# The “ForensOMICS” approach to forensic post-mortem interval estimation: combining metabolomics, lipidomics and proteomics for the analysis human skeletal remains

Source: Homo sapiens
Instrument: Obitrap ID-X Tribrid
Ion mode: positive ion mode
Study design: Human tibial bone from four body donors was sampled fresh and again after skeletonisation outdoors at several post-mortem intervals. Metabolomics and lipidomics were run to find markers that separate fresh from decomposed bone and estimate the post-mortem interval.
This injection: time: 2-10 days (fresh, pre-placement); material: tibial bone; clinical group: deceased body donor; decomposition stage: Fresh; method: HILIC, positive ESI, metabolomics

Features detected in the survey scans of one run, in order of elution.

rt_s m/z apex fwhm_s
472 526.3121 2.0e5 5
472 611.3128 4.8e4 5
472 771.0487 4.8e4 2
472 345.1873 4.6e4 5
472 188.1274 1.4e5 5
472 230.1603 4.9e4 3
472 524.2966 4.2e4 5
473 240.1333 6.0e4 4
473 174.9560 4.8e4 5
473 313.1495 8.4e4 5
473 230.1854 7.8e4 4
473 200.1274 4.0e4 8
475 173.4619 5.1e4 8
476 552.0581 1.7e5 6
476 499.0555 1.5e5 6
476 550.0612 7.8e4 6
476 389.0558 7.3e4 6
477 283.0489 3.1e5 5
477 287.0430 2.9e5 6
477 717.0584 2.8e5 5
477 336.0520 2.8e5 6
477 709.0703 2.5e5 6
477 446.0525 2.2e5 6
477 342.0434 2.0e5 5
477 391.0528 1.9e5 6
477 393.0499 1.8e5 6
477 444.0556 1.8e5 6
477 553.0567 1.5e5 6
477 554.0553 1.5e5 6
477 177.0428 1.4e5 6
477 501.0525 1.2e5 6
477 497.0585 1.0e5 6
477 551.0596 9.9e4 6
477 289.0400 9.6e4 6
477 874.0697 9.4e4 6
477 555.0536 9.3e4 5
477 395.0466 8.7e4 5
477 873.0714 8.6e4 5
477 872.0729 7.6e4 6
477 442.0585 6.9e4 6
477 556.0521 6.7e4 4
477 871.0740 6.3e4 5
477 605.0612 6.2e4 6
477 707.0732 6.0e4 6
477 339.0473 5.8e4 6
477 232.0429 5.6e4 6
477 981.0748 4.8e4 4
477 365.5498 4.8e4 6
477 721.0529 4.5e4 4
477 503.0497 4.5e4 6
477 364.5511 4.3e4 4
477 495.0613 4.1e4 6
477 980.0761 4.1e4 5
477 603.0638 4.1e4 4
477 230.0458 4.0e4 5
477 179.0399 1.4e5 5
477 181.0369 4.7e4 5
477 344.0404 4.5e4 5
478 875.0681 8.6e4 5
478 450.0467 6.5e4 5
480 343.0047 4.2e4 3
481 583.3220 8.9e4 4
481 652.4094 7.2e4 5
481 601.3326 5.9e4 4
481 416.2846 5.7e4 3
481 594.4430 5.4e4 6
481 229.1538 4.7e4 5
481 643.9054 4.2e4 4
481 857.5957 4.2e4 5
481 791.5573 8.8e4 6
481 755.5288 7.1e4 5
481 687.4296 5.7e4 6
481 535.9002 5.1e4 6
481 777.5419 5.1e4 7
481 690.4929 4.8e4 6
481 548.3915 4.6e4 7
482 835.5836 6.2e4 7
482 123.0548 6.2e4 5
482 726.5215 5.9e4 6
482 372.2588 5.8e4 4
482 537.6747 5.3e4 7
482 284.2057 5.3e4 3
482 159.1122 5.2e4 5
482 572.4302 5.2e4 7
482 470.8105 5.1e4 6
482 904.6898 5.0e4 6
482 328.2319 4.7e4 4
482 552.3500 4.5e4 6
482 800.0564 4.4e4 6
483 494.8104 1.2e5 6
483 139.9873 8.1e4 6
483 173.4603 7.2e4 5
483 471.7944 6.6e4 6
483 140.0813 6.3e4 5
483 581.3069 5.3e4 4
483 948.7161 4.3e4 6
483 182.9845 4.3e4 9
483 303.8827 4.1e4 5
483 114.8924 6.1e4 5
484 112.8952 1.9e5 4
484 585.2865 6.8e4 14
484 629.3123 5.3e4 14
484 758.4980 4.7e4 15
484 736.4851 4.2e4 14
484 282.8150 8.1e4 8
484 625.9178 6.7e4 12
484 581.8917 5.0e4 12
484 450.7378 4.2e4 8
484 432.7661 4.2e4 2
485 126.0545 2.4e5 21
485 532.7008 1.1e5 7
485 280.8174 1.1e5 9
485 141.9580 8.3e4 6
485 534.6985 7.7e4 8
485 448.7402 6.0e4 8
485 673.3385 5.4e4 13
485 120.0803 2.6e5 8
485 124.9221 1.0e5 3
485 610.7166 9.6e4 9
485 735.9830 7.1e4 13
485 636.3824 6.9e4 10
485 658.3955 6.2e4 10
485 680.9102 5.4e4 9
485 784.5836 5.0e4 6
485 786.5820 4.5e4 7
486 948.5589 6.5e4 6
486 702.9233 5.0e4 10
486 612.7147 4.6e4 8
487 254.1602 2.2e5 4
487 714.6486 6.9e4 5
487 481.7739 5.9e4 8
487 649.6958 5.5e4 8
487 622.3661 4.3e4 10
487 241.9971 2.5e5 6
487 124.9222 1.5e5 5
487 233.0777 1.1e5 10
487 277.1038 9.5e4 12
487 146.1049 8.2e4 4
487 713.9700 7.0e4 15
487 768.9620 6.1e4 10
487 757.9956 4.9e4 16
487 409.9199 4.9e4 6
487 733.6570 4.6e4 8
487 592.8578 4.2e4 10
487 681.4105 4.1e4 11
488 798.6094 8.4e4 5
488 294.8423 6.4e4 6
488 921.5534 6.0e4 3
488 780.6373 5.8e4 8
488 964.5329 2.8e5 5
488 962.5345 2.4e5 5
488 374.8081 1.5e5 6
488 173.4614 1.5e5 3
488 546.7262 1.4e5 5
488 778.6385 9.9e4 8
488 694.6778 9.4e4 9
488 862.5991 8.0e4 8
488 397.8130 8.0e4 9
488 882.5710 7.9e4 5
488 864.5978 6.9e4 8
488 462.7655 6.4e4 6
488 696.6763 6.3e4 8
488 946.5599 6.3e4 8
488 922.5520 6.0e4 6
488 630.6872 5.9e4 6
488 376.8062 5.0e4 5
488 920.5531 4.6e4 5
488 870.5421 4.4e4 6
489 647.9310 6.9e4 14
490 453.2087 1.6e5 15
490 409.1827 1.6e5 15
490 497.2346 1.6e5 8
490 365.1568 1.5e5 15
490 321.1300 1.3e5 12
490 541.2604 1.2e5 14
490 680.4083 8.2e4 11
490 614.3691 7.9e4 9
490 702.4214 7.5e4 11
490 746.4477 7.2e4 5
490 183.0524 7.2e4 7
490 724.4347 7.0e4 10
490 768.4603 7.0e4 8
490 592.3566 6.8e4 9
490 666.3924 6.7e4 8
490 714.4714 6.7e4 7
490 691.9568 6.6e4 14
490 669.9438 6.5e4 13
490 644.3795 6.1e4 9
490 603.9049 5.7e4 13
490 658.8972 5.3e4 11
490 281.0079 5.1e4 4
490 812.4864 4.9e4 8
490 688.4055 4.8e4 7
490 790.4732 4.7e4 11
490 710.4181 4.6e4 11
490 834.4994 4.6e4 8
490 570.3430 4.6e4 8
490 677.9412 4.1e4 11
490 528.7540 8.1e4 9
490 636.8842 4.7e4 10
